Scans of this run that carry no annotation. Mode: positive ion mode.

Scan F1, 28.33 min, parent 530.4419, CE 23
Tall (> 50 %): 56.9858 / 64.9661 / 77.9187 / 116.0840 / 136.1601 / 478.4773

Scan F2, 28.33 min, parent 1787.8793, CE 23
Tall (> 50 %): 191.2525 / 245.9939 / 280.9811 / 537.0238 / 673.9971 / 721.9151 / 732.3816 / 862.2682 / 1041.0343 / 1412.9456 / 1611.8134 / 1695.8600 / 1732.5475 / 1744.1035

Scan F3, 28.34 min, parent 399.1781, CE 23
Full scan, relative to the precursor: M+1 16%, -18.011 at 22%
Tall (> 50 %): 399.1777 | Short (≤ 10 %): 66.0977 / 154.9568 / 331.6840

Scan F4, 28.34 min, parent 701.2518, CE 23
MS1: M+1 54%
Tall (> 50 %): 98.1273 / 167.0496 / 395.4790 / 417.4401 / 514.4399 / 589.8253

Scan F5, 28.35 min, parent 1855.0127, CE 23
Tall (> 50 %): 198.2595 / 202.0894 / 273.0500 / 371.3264 / 432.1892 / 499.0262 / 736.7852

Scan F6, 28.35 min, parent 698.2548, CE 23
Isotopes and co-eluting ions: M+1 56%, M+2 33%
Tall (> 50 %): 95.9673 / 121.0888 / 195.9439 / 221.0842 / 238.0250 / 239.0959 / 315.9991

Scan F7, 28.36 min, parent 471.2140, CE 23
Tall (> 50 %): 471.2130 | Medium (10–50 %): 111.9389 / 242.8815 / 347.9883 / 412.8254 / 429.4005

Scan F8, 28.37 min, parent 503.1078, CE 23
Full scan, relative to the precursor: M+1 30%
Tall (> 50 %): 299.0615 / 415.0369 | Medium (10–50 %): 75.9244 / 100.0998 / 149.0450 / 150.1584 / 219.0518 / 257.2569 / 281.0515

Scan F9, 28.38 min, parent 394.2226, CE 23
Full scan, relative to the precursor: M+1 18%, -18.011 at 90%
Tall (> 50 %): 50.6443 / 51.1150 / 52.8464 / 60.5786 / 62.6526 / 64.7723 / 66.7925 / 71.1361 / 72.3590 / 81.2064 / 85.9984 / 146.5708 / 167.5309 / 222.6277 / 277.5221 / 278.5311 / 318.1616

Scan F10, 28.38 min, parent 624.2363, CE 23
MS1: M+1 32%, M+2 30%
Tall (> 50 %): 122.8245 / 211.4044 / 470.3804 / 575.2667

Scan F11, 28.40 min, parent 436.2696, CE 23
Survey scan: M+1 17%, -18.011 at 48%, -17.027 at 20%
Tall (> 50 %): 66.0344 / 76.9641 / 88.9780 / 193.9757 / 200.8787 / 208.7854 / 228.9584 / 297.2777 / 306.1933 / 318.7895 / 327.7098 / 351.1511

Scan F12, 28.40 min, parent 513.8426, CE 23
Tall (> 50 %): 58.0188 / 150.8062 / 204.1625 / 403.1561 / 497.4654

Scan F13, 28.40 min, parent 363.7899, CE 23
Tall (> 50 %): 50.4180 / 79.6430 / 88.4595 / 95.5514 / 105.0949 / 229.4073

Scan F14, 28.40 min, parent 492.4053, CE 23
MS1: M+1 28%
Tall (> 50 %): 56.6220 / 57.3564 / 67.3122 / 79.3193 / 79.7525 / 124.6769 / 181.9286 / 215.4677 / 249.5157 / 277.8373

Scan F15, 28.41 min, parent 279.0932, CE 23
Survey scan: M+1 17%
Tall (> 50 %): 279.0933 | Short (≤ 10 %): 84.9596 / 202.0894 / 247.2580

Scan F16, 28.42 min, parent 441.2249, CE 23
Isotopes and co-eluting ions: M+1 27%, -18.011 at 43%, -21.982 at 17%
Tall (> 50 %): 441.2244 | Short (≤ 10 %): 53.9436 / 214.0796 / 227.7769 / 275.8896 / 280.7490 / 329.9605

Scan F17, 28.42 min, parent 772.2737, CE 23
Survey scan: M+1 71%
Tall (> 50 %): 228.9671 / 316.0319 / 691.0391 / 763.1783

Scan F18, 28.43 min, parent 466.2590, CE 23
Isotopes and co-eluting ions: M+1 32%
Tall (> 50 %): 83.8820 / 88.9781 / 113.8978 / 126.0747 / 127.8555 / 155.0452 / 435.4812

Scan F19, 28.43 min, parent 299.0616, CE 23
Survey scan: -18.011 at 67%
Tall (> 50 %): 55.7653 / 79.1395 / 88.4021 / 127.1931 / 135.2233 / 163.0885 / 225.1266 / 272.5591

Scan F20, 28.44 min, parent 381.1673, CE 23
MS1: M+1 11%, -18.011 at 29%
Tall (> 50 %): 381.1673 | Short (≤ 10 %): 88.9782 / 112.1018 / 115.9934 / 298.0359 / 372.7539

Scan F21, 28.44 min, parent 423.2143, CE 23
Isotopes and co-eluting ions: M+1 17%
Tall (> 50 %): 423.2138 | Medium (10–50 %): 50.0733 / 88.9784 / 144.1643 / 161.1887 / 201.9660 / 228.9598 / 265.0498 / 272.9544 / 297.8439 / 416.3381

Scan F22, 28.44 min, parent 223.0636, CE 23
Tall (> 50 %): 223.0639 | Medium (10–50 %): 86.9507 / 219.0093

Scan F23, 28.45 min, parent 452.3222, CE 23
Tall (> 50 %): 125.1238 / 195.0660 / 211.0672 / 228.9574 / 228.9700 / 271.8361 / 387.3859

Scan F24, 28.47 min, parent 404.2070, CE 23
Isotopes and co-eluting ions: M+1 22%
Tall (> 50 %): 172.9171 / 192.0304 / 324.0510 / 354.9376

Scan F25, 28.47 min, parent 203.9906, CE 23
Tall (> 50 %): 203.9905 | Medium (10–50 %): 58.0119 / 137.0568

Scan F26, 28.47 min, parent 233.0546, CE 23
Tall (> 50 %): 233.0548 | Medium (10–50 %): 52.0396 / 79.0536 / 88.9782

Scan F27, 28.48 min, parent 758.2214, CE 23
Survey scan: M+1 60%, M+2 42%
Tall (> 50 %): 299.0617 / 429.0884 / 503.1069 | Medium (10–50 %): 149.0451 / 167.0555 / 221.0844 / 225.0432 / 239.0951 / 281.0507 / 341.0180 / 355.0694 / 359.0283 / 415.0370 | Short (≤ 10 %): 295.1039 / 628.6166 / 679.2850 / 683.8694 / 758.2169

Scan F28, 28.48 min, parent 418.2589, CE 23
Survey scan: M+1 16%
Tall (> 50 %): 70.9176 / 93.0809 / 228.9604 / 228.9723 / 329.0606

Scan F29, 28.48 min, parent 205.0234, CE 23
Tall (> 50 %): 205.0231 | Medium (10–50 %): 88.9782 / 202.0896 | Short (≤ 10 %): 57.0757 / 80.0971 / 109.0980 / 151.9603 / 171.8478

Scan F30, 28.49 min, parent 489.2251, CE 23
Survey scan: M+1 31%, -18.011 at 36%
Tall (> 50 %): 489.2256 | Medium (10–50 %): 202.0896 | Short (≤ 10 %): 165.1514 / 228.9646 / 373.7664 / 400.9865 / 404.0659

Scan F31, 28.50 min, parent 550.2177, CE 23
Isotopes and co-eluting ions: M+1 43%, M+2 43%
Tall (> 50 %): 202.0775 | Medium (10–50 %): 98.0651 / 119.9907 / 134.9363 / 169.8611 / 506.9846

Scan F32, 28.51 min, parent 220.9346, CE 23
Tall (> 50 %): 90.9767 / 202.0772 | Medium (10–50 %): 71.9958 / 107.8932 / 174.1987 / 179.0575 / 187.8951 / 202.0674 / 203.0837

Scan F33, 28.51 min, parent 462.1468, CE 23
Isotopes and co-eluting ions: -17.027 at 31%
Tall (> 50 %): 202.0778 / 228.9662 | Medium (10–50 %): 65.0605 / 72.9904 / 133.9588 / 183.9232 / 301.3713

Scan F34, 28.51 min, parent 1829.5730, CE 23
Tall (> 50 %): 202.0775 | Medium (10–50 %): 158.6200 / 180.4377 / 184.6748 / 215.6227 / 273.4286 / 310.1495 / 322.4255 / 430.3502 / 478.8535 / 554.1989 / 1153.3501

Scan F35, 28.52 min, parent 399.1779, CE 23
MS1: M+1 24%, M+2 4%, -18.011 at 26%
Tall (> 50 %): 399.1776 | Medium (10–50 %): 202.0779 | Short (≤ 10 %): 66.9603 / 70.0092 / 70.9066 / 88.9782 / 108.8477 / 125.8352 / 139.1149 / 148.9404 / 167.8351

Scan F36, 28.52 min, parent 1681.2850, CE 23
Tall (> 50 %): 202.0778 | Medium (10–50 %): 224.2519 / 293.1001 / 293.2112 / 388.4549 / 440.1826 / 634.8029 / 678.5382

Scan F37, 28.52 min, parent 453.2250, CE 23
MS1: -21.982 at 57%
Tall (> 50 %): 202.0778 | Medium (10–50 %): 114.9108 / 203.0827 / 252.0074 / 258.1211 / 319.7681 / 362.8817 / 453.2258

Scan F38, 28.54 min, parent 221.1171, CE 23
Tall (> 50 %): 221.1173 | Medium (10–50 %): 90.9767 / 202.0775

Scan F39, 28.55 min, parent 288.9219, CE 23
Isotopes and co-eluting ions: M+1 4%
Tall (> 50 %): 126.9909 / 136.0642 / 220.9343 / 228.9698 | Medium (10–50 %): 120.8923 / 191.0765

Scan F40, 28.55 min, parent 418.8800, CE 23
Tall (> 50 %): 61.6062 / 77.8220 / 88.7655 / 89.9942 / 176.5372 / 183.2404

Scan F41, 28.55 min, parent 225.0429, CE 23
Tall (> 50 %): 225.0432 | Medium (10–50 %): 51.9029 / 54.0487 / 81.0544

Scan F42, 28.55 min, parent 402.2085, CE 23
Tall (> 50 %): 202.0894 | Medium (10–50 %): 79.9695 / 173.0888 / 189.7970 / 211.8612

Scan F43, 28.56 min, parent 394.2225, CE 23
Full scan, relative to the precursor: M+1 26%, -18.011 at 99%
Tall (> 50 %): 50.6559 / 61.7835 / 69.6544 / 72.8019 / 78.1989 / 123.3097 / 157.2330 / 158.5002 / 178.5922 / 199.4533 / 228.9672 / 256.1581

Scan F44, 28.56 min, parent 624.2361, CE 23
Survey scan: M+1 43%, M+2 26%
Tall (> 50 %): 236.9246 / 295.1035 / 320.0265 / 320.0495 / 350.1985 / 492.8783 / 505.6123 / 533.9600

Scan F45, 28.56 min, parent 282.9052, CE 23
Tall (> 50 %): 56.0268 / 63.9263 / 69.9883 / 149.8354 / 173.8013 / 202.0896 | Medium (10–50 %): 217.9836

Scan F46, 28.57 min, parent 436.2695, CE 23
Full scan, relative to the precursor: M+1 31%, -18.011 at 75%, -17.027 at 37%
Tall (> 50 %): 59.9008 / 191.9102 / 217.8037 / 290.8987 / 317.1588

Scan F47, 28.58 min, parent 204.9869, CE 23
Tall (> 50 %): 204.9867 | Medium (10–50 %): 88.9781 | Short (≤ 10 %): 56.0667

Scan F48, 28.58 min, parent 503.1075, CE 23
Tall (> 50 %): 299.0616 / 415.0387 | Medium (10–50 %): 141.0742 / 281.0513 / 285.9019

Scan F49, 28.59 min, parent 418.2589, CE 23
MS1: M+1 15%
Tall (> 50 %): 77.0678 / 81.8969 / 85.8819 / 103.0762 / 228.9632 / 256.9496 / 324.1759 / 338.1430

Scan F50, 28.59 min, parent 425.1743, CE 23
Tall (> 50 %): 425.1759 | Medium (10–50 %): 69.9398 / 132.0987 / 357.2151

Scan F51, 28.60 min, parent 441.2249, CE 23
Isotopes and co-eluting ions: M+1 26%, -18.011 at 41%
Tall (> 50 %): 441.2248 | Short (≤ 10 %): 52.0016 / 92.9286 / 170.1456 / 313.8550

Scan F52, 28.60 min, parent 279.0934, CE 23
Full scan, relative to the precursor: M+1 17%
Tall (> 50 %): 279.0930 | Medium (10–50 %): 228.9580 / 228.9735 | Short (≤ 10 %): 107.8864 / 120.0114

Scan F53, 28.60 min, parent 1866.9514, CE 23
Tall (> 50 %): 170.4070 / 174.9695 / 199.0895 / 202.0893 / 212.6304 / 228.9675 / 243.3329 / 762.7849 / 807.3706 / 811.3302 / 1149.4767

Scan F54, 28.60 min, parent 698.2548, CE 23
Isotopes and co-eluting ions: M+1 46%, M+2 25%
Tall (> 50 %): 83.1013 / 202.0893 / 228.9696 / 379.6721 / 546.4366 | Medium (10–50 %): 88.9159 / 160.9162 / 185.9066 / 257.7755

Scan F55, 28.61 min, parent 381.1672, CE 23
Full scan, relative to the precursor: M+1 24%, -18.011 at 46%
Tall (> 50 %): 381.1670 | Short (≤ 10 %): 69.0161 / 71.9964 / 132.9629

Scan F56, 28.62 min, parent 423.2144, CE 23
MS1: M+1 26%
Tall (> 50 %): 423.2147 | Medium (10–50 %): 56.9829 / 402.2214 | Short (≤ 10 %): 134.9091 / 241.0629

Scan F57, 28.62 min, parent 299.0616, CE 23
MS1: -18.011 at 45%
Tall (> 50 %): 119.0164 / 216.9788 / 217.0054 / 228.9610 / 228.9734 / 297.1852

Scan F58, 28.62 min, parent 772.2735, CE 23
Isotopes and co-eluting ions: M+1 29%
Tall (> 50 %): 80.9480 / 202.0894 / 228.9600 / 228.9748 | Medium (10–50 %): 252.9037 / 323.2495 / 339.7807

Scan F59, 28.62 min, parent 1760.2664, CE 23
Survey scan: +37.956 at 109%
Tall (> 50 %): 153.4317 / 155.0299 / 215.0247 / 225.2940 / 234.4180 / 255.4452 / 362.2489 / 915.3134

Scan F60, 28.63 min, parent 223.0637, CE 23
Tall (> 50 %): 223.0639 | Medium (10–50 %): 65.5089 / 94.7070 / 100.7455 / 102.5900 / 110.5365 / 145.3039 / 162.5076 / 184.5263

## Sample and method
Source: Homo sapiens
Acquired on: Thermo Orbitrap Exploris 240
This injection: material: cultured fibroblast cells; treatment: mock infection; time: 48 hours post infection; strain: HFF-hTERT fibroblasts; infection status: Uninfected; sample source: Primary human fibroblast cells (HFF)
Dataset: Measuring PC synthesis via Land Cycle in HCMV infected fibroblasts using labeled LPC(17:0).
